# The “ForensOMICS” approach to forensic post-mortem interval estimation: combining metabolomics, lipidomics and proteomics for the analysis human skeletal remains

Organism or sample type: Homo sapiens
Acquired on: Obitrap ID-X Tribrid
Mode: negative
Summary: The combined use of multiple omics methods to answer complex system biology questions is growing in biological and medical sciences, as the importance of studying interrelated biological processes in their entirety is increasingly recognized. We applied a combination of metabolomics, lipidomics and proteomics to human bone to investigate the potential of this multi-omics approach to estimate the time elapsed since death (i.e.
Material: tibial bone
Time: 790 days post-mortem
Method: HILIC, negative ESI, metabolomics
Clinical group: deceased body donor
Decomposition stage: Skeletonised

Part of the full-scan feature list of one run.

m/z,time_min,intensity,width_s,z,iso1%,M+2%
604.110,1.68,1.3e5,2,-,-,-
608.303,1.68,1.2e5,6,-,-,-
711.366,1.68,1.2e5,7,-,-,-
584.303,1.68,1.2e5,8,-,-,-
600.298,1.68,1.2e5,6,-,-,-
515.281,1.68,1.2e5,6,-,-,-
422.202,1.68,1.1e5,6,-,-,-
417.197,1.68,1.1e5,5,-,-,-
399.186,1.68,1.1e5,8,-,-,-
623.314,1.68,1.1e5,9,-,-,-
537.266,1.68,1.1e5,4,-,-,-
654.343,1.68,1.1e5,5,-,-,-
558.290,1.68,1.0e5,3,-,-,-
453.245,1.68,1.0e5,7,-,-,-
580.308,1.68,1.0e5,6,-,-,-
468.207,1.68,1.0e5,7,-,-,-
741.139,1.68,9.8e4,3,-,-,-
568.307,1.68,9.6e4,9,-,-,-
381.176,1.68,9.4e4,8,-,-,-
598.318,1.68,9.4e4,8,-,-,-
355.247,1.68,9.4e4,4,-,-,-
627.310,1.68,9.2e4,8,-,-,-
642.344,1.68,9.1e4,6,-,-,-
628.091,1.68,8.5e4,3,-,-,-
491.211,1.68,8.4e4,6,-,-,-
610.282,1.68,8.3e4,8,-,-,-
654.071,1.68,8.2e4,2,-,-,-
361.150,1.68,8.0e4,7,-,-,-
567.276,1.68,7.9e4,6,-,-,-
632.302,1.68,7.9e4,6,-,-,-
402.198,1.68,7.8e4,4,-,-,-
533.233,1.68,7.0e4,4,-,-,-
491.233,1.68,6.8e4,5,-,-,-
458.986,1.68,6.5e4,5,-,-,-
524.282,1.68,6.1e4,4,-,-,-
458.204,1.68,6.0e4,5,-,-,-
377.232,1.68,5.8e4,6,-,-,-
375.187,1.68,5.5e4,6,-,-,-
549.265,1.68,5.1e4,5,-,-,-
541.297,1.69,1.3e5,7,-,-,-
551.233,1.69,1.3e5,4,-,-,-
397.171,1.69,1.1e5,6,-,-,-
586.319,1.69,1.0e5,5,-,-,-
614.315,1.69,1.0e5,5,-,-,-
353.231,1.69,9.7e4,5,-,-,-
692.338,1.69,9.5e4,7,-,-,-
679.339,1.69,9.5e4,6,-,-,-
569.292,1.69,9.5e4,7,-,-,-
400.218,1.69,9.2e4,6,-,-,-
610.318,1.69,9.0e4,9,-,-,-
451.230,1.69,9.0e4,6,-,-,-
488.214,1.69,9.0e4,6,-,-,-
624.333,1.69,8.7e4,12,-,-,-
649.329,1.69,8.7e4,8,-,-,-
663.346,1.69,8.7e4,11,-,-,-
471.256,1.69,8.6e4,7,-,-,-
612.333,1.69,8.3e4,12,-,-,-
557.255,1.69,8.1e4,6,-,-,-
531.277,1.69,8.1e4,4,-,-,-
670.102,1.69,7.1e4,3,-,-,-
387.150,1.69,6.8e4,3,-,-,-
427.180,1.69,6.7e4,8,-,-,-
469.276,1.69,6.6e4,6,-,-,-
780.387,1.69,6.3e4,6,-,-,-
409.220,1.69,6.2e4,4,-,-,-
704.103,1.69,6.1e4,2,-,-,-
665.361,1.69,5.9e4,11,-,-,-
682.101,1.69,5.9e4,2,-,-,-
397.258,1.69,5.6e4,4,-,-,-
474.199,1.69,5.4e4,5,-,-,-
390.175,1.69,5.3e4,2,-,-,-
497.332,1.69,5.3e4,6,-,-,-
634.318,1.70,1.2e5,6,-,-,-
566.292,1.70,1.1e5,9,-,-,-
438.234,1.70,1.1e5,11,-,-,-
392.975,1.70,1.0e5,5,-,-,-
529.297,1.70,9.9e4,7,-,-,-
656.086,1.70,9.5e4,4,-,-,-
564.276,1.70,9.3e4,9,-,-,-
622.318,1.70,8.7e4,12,-,-,-
476.212,1.70,8.6e4,6,-,-,-
424.965,1.70,8.4e4,4,-,-,-
545.234,1.70,8.4e4,5,-,-,-
534.316,1.70,8.1e4,4,-,-,-
653.360,1.70,7.9e4,9,-,-,-
451.265,1.70,7.5e4,5,-,-,-
403.181,1.70,7.4e4,7,-,-,-
405.174,1.70,7.2e4,6,-,-,-
720.367,1.70,7.1e4,9,-,-,-
423.235,1.70,5.8e4,5,-,-,-
361.236,1.70,5.7e4,5,-,-,-
450.196,1.70,5.4e4,7,-,-,-
651.345,1.71,1.2e5,9,-,-,-
401.202,1.71,1.2e5,9,-,-,-
511.286,1.71,1.1e5,11,-,-,-
395.191,1.71,1.1e5,6,-,-,-
386.203,1.71,1.0e5,8,-,-,-
553.297,1.71,1.0e5,6,-,-,-
456.971,1.71,9.4e4,5,-,-,-
652.329,1.71,8.7e4,7,-,-,-
415.181,1.71,8.6e4,6,-,-,-
494.968,1.71,8.5e4,4,-,-,-
380.192,1.71,8.4e4,8,-,-,-
429.196,1.71,7.6e4,8,-,-,-
720.098,1.71,7.3e4,3,-,-,-
441.195,1.71,7.0e4,6,-,-,-
705.355,1.71,6.8e4,6,-,-,-
446.223,1.71,6.8e4,3,-,-,-
468.968,1.71,5.8e4,4,-,-,-
431.212,1.71,5.8e4,6,-,-,-
365.181,1.71,5.7e4,5,-,-,-
408.223,1.71,5.7e4,4,-,-,-
571.308,1.71,5.3e4,8,-,-,-
405.210,1.71,4.9e4,4,-,-,-
390.162,1.72,1.2e5,5,-,-,-
664.063,1.72,8.4e4,5,-,-,-
427.217,1.72,8.3e4,5,-,-,-
479.261,1.72,7.1e4,7,-,-,-
734.114,1.72,7.0e4,2,-,-,-
384.248,1.72,6.2e4,9,-,-,-
443.212,1.72,6.1e4,5,-,-,-
516.265,1.72,5.5e4,6,-,-,-
636.333,1.72,4.4e4,5,-,-,-
522.982,1.73,1.2e5,5,-,-,-
521.271,1.73,1.2e5,8,-,-,-
388.218,1.73,1.2e5,9,-,-,-
414.234,1.73,1.1e5,8,-,-,-
486.255,1.73,1.0e5,7,-,-,-
458.260,1.73,1.0e5,8,-,-,-
437.214,1.73,9.2e4,9,-,-,-
413.202,1.73,9.0e4,7,-,-,-
436.218,1.73,8.8e4,8,-,-,-
672.381,1.73,8.4e4,4,-,-,-
412.254,1.73,7.2e4,8,-,-,-
410.239,1.73,6.9e4,6,-,-,-
543.313,1.73,6.8e4,9,-,-,-
378.176,1.73,5.5e4,5,-,-,-
459.223,1.73,5.3e4,5,-,-,-
368.229,1.73,5.2e4,6,-,-,-
654.380,1.73,5.1e4,8,-,-,-
379.196,1.73,4.8e4,5,-,-,-
518.279,1.73,4.6e4,5,-,-,-
444.244,1.74,1.2e5,8,-,-,-
535.019,1.74,1.1e5,8,-,-,-
415.218,1.74,9.9e4,9,-,-,-
523.287,1.74,9.8e4,9,-,-,-
491.336,1.74,9.6e4,5,-,-,-
398.239,1.74,8.8e4,8,-,-,-
381.212,1.74,8.5e4,11,-,-,-
452.249,1.74,7.4e4,7,-,-,-
585.323,1.74,7.0e4,6,-,-,-
403.218,1.74,5.8e4,6,-,-,-
485.274,1.74,5.2e4,18,-,-,-
407.190,1.74,5.2e4,6,-,-,-
506.259,1.74,4.7e4,7,-,-,-
356.229,1.74,4.2e4,5,-,-,-
397.207,1.75,1.1e5,11,-,-,-
430.265,1.75,9.5e4,8,-,-,-
500.270,1.75,9.2e4,8,-,-,-
551.282,1.75,8.8e4,6,-,-,-
420.281,1.75,8.5e4,11,-,-,-
480.244,1.75,8.4e4,9,-,-,-
402.234,1.75,7.9e4,4,-,-,-
482.260,1.75,7.6e4,7,-,-,-
363.252,1.75,7.4e4,11,-,-,-
416.249,1.75,6.3e4,5,-,-,-
433.206,1.75,6.2e4,5,-,-,-
475.270,1.75,5.7e4,8,-,-,-
487.287,1.75,5.6e4,5,-,-,-
366.213,1.75,5.5e4,7,-,-,-
478.228,1.75,5.5e4,12,-,-,-
494.259,1.75,5.4e4,4,-,-,-
484.275,1.75,4.8e4,10,-,-,-
492.244,1.75,4.5e4,6,-,-,-
372.176,1.75,4.5e4,6,-,-,-
401.180,1.75,3.1e4,5,-,-,-
399.223,1.76,1.2e5,9,-,-,-
498.255,1.76,9.2e4,7,-,-,-
454.265,1.76,9.1e4,9,-,-,-
401.239,1.76,8.9e4,9,-,-,-
353.218,1.76,7.6e4,9,-,-,-
357.213,1.76,6.5e4,8,-,-,-
429.233,1.76,6.4e4,10,-,-,-
537.302,1.76,6.1e4,12,-,-,-
447.244,1.76,5.0e4,8,-,-,-
496.276,1.76,4.7e4,4,-,-,-
557.329,1.76,4.5e4,8,-,-,-
466.265,1.76,4.1e4,9,-,-,-
457.226,1.76,3.9e4,6,-,-,-
489.321,1.76,3.7e4,3,-,-,-
571.344,1.76,3.0e4,6,-,-,-
468.244,1.77,1.3e5,9,-,-,-
472.276,1.77,1.2e5,8,-,-,-
387.223,1.77,7.2e4,8,-,-,-
445.228,1.77,5.4e4,3,-,-,-
418.230,1.77,3.5e4,3,-,-,-
365.268,1.77,3.5e4,20,-,-,-
462.234,1.77,3.3e4,6,-,-,-
398.275,1.78,5.6e4,6,-,-,-
367.233,1.78,4.9e4,6,-,-,-
